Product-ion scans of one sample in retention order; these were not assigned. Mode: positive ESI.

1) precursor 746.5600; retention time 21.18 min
184.0333,100; 185.0412,15; 603.5314,7; 604.5380,11; 605.5234,74; 728.6113,9

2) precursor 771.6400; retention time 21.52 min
184.0468,100; 629.6606,13; 630.5845,94; 711.5397,15; 712.5989,5; 753.6326,15

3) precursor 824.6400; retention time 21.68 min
183.9871,100; 184.9994,25; 186.0047,9; 640.6292,3; 641.6699,6; 682.2825,6;
764.5715,16; 765.5596,44

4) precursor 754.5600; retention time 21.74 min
361.3105,15; 362.3089,27; 363.3051,16; 392.3265,61; 393.3181,100; 394.2945,51;
613.6119,3; 735.6872,6; 736.6279,36

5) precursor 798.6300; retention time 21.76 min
184.0529,100; 185.0406,12; 798.6314,9

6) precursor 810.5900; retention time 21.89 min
146.9818,72; 184.0733,100; 467.2539,4; 605.5509,33; 606.5541,9; 627.5317,75;
628.5358,22; 751.5234,43; 752.5286,14; 810.5977,26

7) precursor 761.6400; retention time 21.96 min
184.0283,100; 185.0314,30; 186.0434,9; 743.6576,21

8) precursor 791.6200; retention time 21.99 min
124.9995,4; 184.0730,100; 185.0766,29; 186.0773,18

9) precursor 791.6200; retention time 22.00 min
184.0457,100; 185.0190,29; 186.0217,14

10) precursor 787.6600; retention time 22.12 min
184.0995,100; 185.0935,30; 186.0992,9; 769.6384,21

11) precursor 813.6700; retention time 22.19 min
183.9967,100; 185.0475,20; 186.0520,6; 794.6490,12; 795.7413,19

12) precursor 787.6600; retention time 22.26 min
184.0309,100; 185.0414,23; 186.0080,8; 768.7107,8; 769.7037,21

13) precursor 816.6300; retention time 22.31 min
184.0083,100; 184.9807,27; 186.0147,10; 773.4624,5

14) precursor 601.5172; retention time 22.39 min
149.1269,8; 245.2130,18; 247.2389,8; 263.2121,30; 265.2220,25; 319.2368,39;
321.2710,8; 335.2659,6; 337.2349,13; 339.2386,36; 433.3934,6; 489.3773,8;
503.4205,10; 509.4253,33; 527.4290,81; 545.4619,95; 583.4745,27; 601.5248,100

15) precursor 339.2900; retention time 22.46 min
81.0620,17; 83.1124,10; 95.0794,23; 97.0801,17; 109.1059,20; 111.0649,11;
121.1109,22; 123.1057,11; 125.1375,7; 135.1027,25; 139.1441,7; 149.1794,19;
151.1487,11; 163.1283,10; 165.1859,9; 247.1968,55; 265.2599,100; 321.3174,7

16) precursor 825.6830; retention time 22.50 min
184.0558,100; 185.1245,4; 765.6177,13; 766.5942,17; 807.6997,19

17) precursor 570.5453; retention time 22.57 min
121.0689,5; 123.1050,6; 135.0833,10; 137.0673,4; 149.1317,6; 151.1866,4;
158.1866,4; 163.1985,3; 207.1543,4; 225.1770,50; 254.2729,22; 272.2798,100;
299.2338,26; 328.3008,17; 496.5090,9

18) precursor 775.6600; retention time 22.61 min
184.0651,100; 185.0327,21; 186.0298,4; 756.7230,15; 757.7225,9

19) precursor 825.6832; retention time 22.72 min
184.0391,100; 765.6124,7; 766.6010,15; 807.6438,25

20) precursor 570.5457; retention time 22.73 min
123.1507,7; 125.1386,4; 135.0677,12; 137.1394,4; 149.0851,8; 158.2030,4;
207.1725,4; 225.1668,58; 254.2359,23; 271.2653,8; 272.2912,100; 299.2328,39;
328.3316,16; 371.1779,11; 496.5317,10; 551.5643,57; 552.6093,31; 553.4034,16

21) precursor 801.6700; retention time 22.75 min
184.0586,100; 185.0213,17; 185.9883,3; 782.6862,17; 783.6714,10

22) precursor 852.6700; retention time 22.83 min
184.0469,100; 185.0108,21; 186.0002,5; 792.6064,12; 793.6397,18; 852.6613,49

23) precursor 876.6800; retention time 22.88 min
184.0264,100; 185.0114,4; 311.2664,3; 527.2840,4; 693.5471,3; 815.5031,5;
816.5833,25; 817.5914,10

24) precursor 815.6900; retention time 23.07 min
184.0114,100; 185.0247,25; 186.0240,9; 797.7117,25

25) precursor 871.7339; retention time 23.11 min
307.3312,6; 309.3171,14; 573.7651,5; 633.4764,7; 686.4474,5; 687.7613,16;
688.4714,100; 689.4310,16; 748.7877,10; 773.4932,7; 811.6322,8; 812.5186,59;
813.6437,54; 835.7886,5; 836.6847,5; 852.7278,15; 853.9402,5; 854.7861,5

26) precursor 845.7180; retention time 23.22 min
184.0608,21; 530.6115,35; 607.3655,20; 630.7390,44; 631.7301,17; 635.5623,7;
660.6907,10; 662.6852,20; 785.8908,12; 786.6241,12; 787.6309,11; 809.7967,7;
815.0687,8; 816.0936,27; 816.8228,24; 827.7040,28; 836.4216,100; 837.1181,23

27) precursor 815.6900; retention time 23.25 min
184.0338,100; 185.0157,25; 186.0784,9; 797.6223,32

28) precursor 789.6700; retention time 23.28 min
184.1024,100; 185.0812,22; 186.0829,5; 770.7684,12; 771.7557,15

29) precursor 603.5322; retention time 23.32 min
135.0705,9; 149.1192,8; 151.1649,5; 247.2246,25; 265.2238,100; 321.2107,22;
339.2825,48; 511.4365,5; 529.4818,28; 547.4371,8; 584.5887,10; 585.5618,10

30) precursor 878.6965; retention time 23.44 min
184.0646,100; 590.4675,5; 695.6108,5; 819.6111,5

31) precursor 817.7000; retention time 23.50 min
184.0374,100; 185.0185,24; 186.0078,10; 799.7096,16

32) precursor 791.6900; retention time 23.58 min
146.9816,3; 184.0730,100; 185.0766,20; 186.0774,7; 666.6149,19; 667.6187,22

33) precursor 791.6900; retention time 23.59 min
184.0705,99; 185.0829,19; 186.0515,5; 666.6655,100; 667.6736,93; 772.7453,4;
773.7219,7

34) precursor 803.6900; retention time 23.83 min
184.0150,100; 185.0142,17; 186.0238,4; 784.7150,11; 785.7142,11

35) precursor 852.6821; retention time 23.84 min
184.0731,12; 852.6890,100

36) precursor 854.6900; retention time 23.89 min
184.0194,100; 185.0297,6; 794.6270,6; 795.6136,16

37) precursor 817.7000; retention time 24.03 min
184.0573,100; 185.0505,27; 186.0586,10; 671.6888,24; 693.6776,38; 798.8810,4;
799.8118,28

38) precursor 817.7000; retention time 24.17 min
184.0381,100; 185.0336,28; 186.0630,10; 799.7457,27

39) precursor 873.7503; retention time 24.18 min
309.3842,56; 310.3065,36; 311.2652,12; 600.4816,16; 634.2502,18; 635.5350,61;
688.7518,20; 690.5383,48; 813.8366,20; 814.7347,27; 815.8037,43; 837.8121,100;
838.9687,76; 839.8679,20; 845.0825,22; 855.0675,39; 855.8616,76; 856.7567,36

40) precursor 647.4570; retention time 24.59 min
147.1168,1; 189.1639,1; 291.1143,1; 347.1772,4; 348.1802,1; 385.2294,2;
403.2397,1; 441.2921,14; 442.2950,3; 591.3964,3; 592.3997,1; 647.4583,100

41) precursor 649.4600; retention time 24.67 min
347.1697,4; 348.1737,6; 385.2212,6; 386.2294,9; 387.2123,3; 441.2998,41;
442.2979,100; 443.2558,28; 591.4323,3; 592.4173,33; 593.4221,20

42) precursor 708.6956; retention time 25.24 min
340.3002,4; 409.4579,5; 411.3537,12; 540.8816,4; 582.3782,5; 632.7047,78;
648.5241,11; 650.0082,20; 650.6573,100; 651.8055,5; 654.3985,3; 663.5035,6;
672.6033,3; 673.6914,7; 681.7762,4; 690.6104,50; 691.5246,19

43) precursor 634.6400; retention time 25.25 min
252.2684,10; 253.2719,12; 254.2755,3; 264.2684,76; 265.2716,100; 266.2742,27;
282.2790,18; 283.2820,22; 284.2846,7; 368.3886,7; 369.3918,3; 616.6354,14;
634.6444,6

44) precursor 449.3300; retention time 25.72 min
149.0228,100; 150.0268,74; 151.0278,43; 152.0719,23; 157.9510,22; 187.9864,22;
231.9823,32; 232.9830,42; 249.9908,27; 287.2043,24; 289.0465,97; 293.0059,28;
307.0574,39; 391.9218,25

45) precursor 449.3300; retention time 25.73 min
86.0828,19; 99.1160,15; 141.1084,93; 142.1164,73; 143.1850,17; 289.0530,46;
290.1280,94; 291.2592,100; 293.0217,21; 308.2078,28; 309.1660,40; 386.3808,13;
389.1815,41; 391.0413,20; 392.0140,12; 393.1146,11; 431.3756,69; 432.4048,11

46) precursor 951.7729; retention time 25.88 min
146.9826,31; 184.0734,100; 259.2889,17; 385.8588,18; 450.1420,18; 522.8836,16;
597.4919,19; 615.0945,17; 661.8377,19; 749.0132,19; 767.6824,22; 891.6812,19;
893.7256,52; 910.6540,24

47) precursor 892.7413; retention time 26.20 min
95.0852,4; 119.0854,3; 121.1010,4; 133.1011,3; 311.2575,3; 317.2085,100;
318.2118,26; 571.4724,4; 573.4876,4; 575.5028,4; 597.4851,9; 598.4884,4;
609.4483,4; 611.4648,6; 612.4683,5; 635.4646,10; 636.4670,7; 637.4800,3

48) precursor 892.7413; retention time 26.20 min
311.2553,6; 317.2280,93; 318.2087,18; 547.5214,8; 571.4976,46; 573.5416,56;
595.5125,14; 597.5471,45; 598.5321,10; 599.5507,12; 609.5058,9; 611.5348,15;
621.5394,18; 635.5283,26; 636.5432,15; 637.5519,9; 857.7444,9; 875.7756,100

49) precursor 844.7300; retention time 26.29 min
545.4620,5; 546.4828,10; 547.4739,17; 548.4631,21; 549.4527,20; 572.4568,5;
573.4812,7; 597.4961,3; 598.4827,12; 599.4760,17; 600.4715,4; 601.4992,6;
809.6854,10; 826.9511,10; 827.6907,100

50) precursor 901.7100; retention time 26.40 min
597.7185,4; 598.6230,6; 599.5716,4; 600.5607,6; 618.8461,9; 619.8414,65;
620.6470,100; 621.5289,56; 622.4802,90; 623.4758,12; 646.5505,3

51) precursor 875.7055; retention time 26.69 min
573.4597,9; 593.4919,5; 595.4754,100; 596.4078,11; 597.4674,4; 599.5010,5;
621.4864,66; 622.4271,8

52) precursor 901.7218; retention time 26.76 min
599.5606,7; 619.6068,8; 621.5444,100; 622.4540,13; 623.5035,8

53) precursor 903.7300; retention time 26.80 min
599.5961,3; 600.5780,7; 619.7043,12; 620.7387,26; 621.6723,48; 622.5450,100;
623.4615,24; 624.4604,29; 625.4625,3

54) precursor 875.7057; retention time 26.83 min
573.4376,7; 575.5200,9; 593.4888,17; 595.4709,95; 596.5744,11; 597.4767,100;
598.4145,10; 599.4572,4; 619.4714,95; 620.4709,8; 621.4714,36; 622.4125,3;
623.4857,6; 857.7301,5; 858.7609,3

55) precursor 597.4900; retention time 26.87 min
145.1173,7; 159.1104,7; 163.1415,8; 173.1631,9; 175.2127,7; 243.2213,19;
245.2520,7; 261.2225,17; 263.2480,15; 299.2573,8; 317.2451,71; 319.2703,30;
335.3312,11; 337.2908,100; 505.4748,15; 523.4562,31; 541.4737,29; 579.5131,19

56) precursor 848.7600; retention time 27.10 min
547.5117,13; 548.5634,44; 549.5609,62; 550.5629,65; 551.5435,64; 573.5977,13;
574.5502,48; 575.5721,66; 576.5659,47; 577.5538,50; 601.6016,10; 602.5831,33;
603.5740,48; 813.8233,15; 830.9560,9; 831.8174,100

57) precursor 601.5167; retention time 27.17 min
135.0933,14; 149.1435,15; 163.1207,14; 245.2156,25; 247.2566,16; 263.2616,63;
264.2547,14; 265.2368,57; 319.2831,100; 320.2631,26; 321.2543,19; 337.3005,19;
339.2789,38; 509.5427,15; 526.4894,12; 527.4935,37; 544.5002,16; 545.4918,35

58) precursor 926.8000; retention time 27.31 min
600.5342,3; 601.5268,9; 602.5058,15; 603.5134,11; 625.4897,7; 626.5162,19;
627.4958,19; 628.5342,15; 629.5392,10; 890.7659,4; 891.8300,7; 908.7675,49;
909.7472,100

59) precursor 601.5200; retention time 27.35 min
163.1125,8; 245.2369,13; 263.2151,31; 265.2204,33; 317.2653,11; 318.2867,10;
319.2512,49; 320.2628,11; 321.2710,10; 337.2734,14; 339.2710,36; 340.2348,17;
345.2544,13; 509.4827,9; 527.4732,22; 544.4583,12; 545.4811,19; 601.5128,100

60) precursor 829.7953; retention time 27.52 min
523.5417,46; 524.4745,6; 570.5521,100; 571.3472,14; 812.7941,6

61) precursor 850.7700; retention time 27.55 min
549.5806,34; 550.5682,100; 551.5132,85; 575.6130,18; 576.5876,56; 577.5651,68;
578.5634,38; 579.5334,39; 603.6179,5; 604.5988,17; 605.5800,20; 832.8221,6;
833.7924,32

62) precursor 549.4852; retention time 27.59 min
121.0473,3; 123.1041,5; 135.0795,7; 137.0912,4; 149.1806,4; 163.1141,2;
211.2187,11; 219.1834,6; 237.2238,23; 239.1893,14; 247.2039,4; 265.2344,19;
285.2507,4; 293.3224,3; 313.2941,7; 321.2349,3; 475.4170,6; 549.4819,100

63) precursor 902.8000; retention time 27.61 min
601.5430,32; 602.5284,100; 603.5070,96; 604.5054,41; 605.4974,34; 867.7509,10;
884.8090,21; 885.7847,86

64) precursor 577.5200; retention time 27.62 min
123.1337,3; 135.0994,5; 137.0951,3; 149.1339,4; 151.1370,3; 239.2464,20;
247.2628,8; 263.2483,6; 264.2812,6; 265.2441,35; 313.2823,10; 314.2578,3;
319.2592,8; 320.2538,11; 321.2595,8; 502.4755,4; 503.4918,5; 577.5150,100

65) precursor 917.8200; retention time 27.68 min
309.3120,43; 310.2349,32; 575.7271,30; 577.5555,36; 578.6144,50; 581.6571,22;
587.3696,21; 611.6492,28; 613.4415,75; 621.5101,24; 625.6586,20; 635.5115,98;
637.6893,29; 647.5814,70; 650.5131,21; 661.5779,46; 899.8058,100; 900.6762,51

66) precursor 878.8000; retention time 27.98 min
577.6780,40; 578.5903,100; 579.4693,59; 603.6431,19; 604.5927,58; 605.5197,36;
860.7894,12; 861.8106,16

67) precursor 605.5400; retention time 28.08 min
135.1194,11; 149.1639,11; 151.1659,7; 163.1695,6; 247.2570,24; 248.2668,20;
265.2960,100; 266.2411,76; 267.2418,15; 319.2873,7; 320.2889,8; 321.2929,17;
322.2856,18; 339.2729,17; 340.2829,21; 341.3040,9; 530.5664,27; 531.4727,7

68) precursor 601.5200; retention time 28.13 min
135.1072,15; 149.1331,13; 161.1430,8; 163.1794,14; 175.1787,11; 245.2819,26;
247.2680,17; 263.2564,57; 265.2404,64; 319.2893,100; 321.3131,16; 335.3274,8;
337.3143,19; 339.3101,41; 509.5192,17; 527.5275,59; 545.5255,63; 583.5456,17

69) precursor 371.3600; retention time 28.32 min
135.1168,32; 147.1307,29; 161.1718,31; 162.1753,26; 189.1993,25; 190.2056,27;
204.1884,33; 216.1872,39; 220.2094,26; 230.2226,32; 234.2525,35; 243.2499,47;
244.2339,100; 258.2484,55; 259.2656,30; 260.2631,53; 274.2883,45; 288.2765,46

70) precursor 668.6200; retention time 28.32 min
369.3738,53; 370.3851,100; 371.3572,80; 650.6614,14; 651.6995,12

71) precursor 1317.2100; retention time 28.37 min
705.7842,10; 947.5511,3; 1123.5144,5; 1183.0709,4; 1184.9830,23; 1226.2592,7;
1227.2524,4; 1256.4602,5; 1259.2953,3; 1261.0485,4; 1266.9603,10; 1267.8867,9;
1268.8114,12; 1282.1097,8; 1297.9996,21; 1299.0854,100; 1300.0322,48

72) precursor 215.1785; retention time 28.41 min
81.1054,13; 105.0638,32; 107.0770,20; 119.0694,58; 121.0437,42; 131.1392,18;
133.0772,89; 135.1209,18; 145.0962,44; 147.1016,19; 149.1585,3; 159.0810,100;
173.1041,57; 187.1382,62

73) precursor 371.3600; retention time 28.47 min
135.1364,33; 147.1314,32; 161.1503,34; 162.1404,37; 176.1648,27; 190.1659,35;
204.2158,32; 216.1890,45; 230.1842,37; 234.2597,38; 243.2260,44; 244.2292,100;
245.1943,33; 258.2797,65; 259.2625,41; 260.2777,62; 274.2639,42; 288.2976,48

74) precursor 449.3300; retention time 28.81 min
85.1172,23; 141.0694,75; 142.1766,76; 289.2757,49; 290.2710,68; 291.0792,100;
292.9833,14; 308.2858,25; 309.2086,26; 315.2224,11; 320.2197,10; 388.7158,9;
389.6640,8; 391.2497,12; 393.0527,42; 413.3306,11; 431.1985,33; 432.2387,11

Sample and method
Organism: Homo sapiens
MS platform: LTQ Velos ETD
Clinical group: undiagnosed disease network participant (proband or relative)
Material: blood plasma
Method: LC-MS/MS lipidomics, positive mode
Study: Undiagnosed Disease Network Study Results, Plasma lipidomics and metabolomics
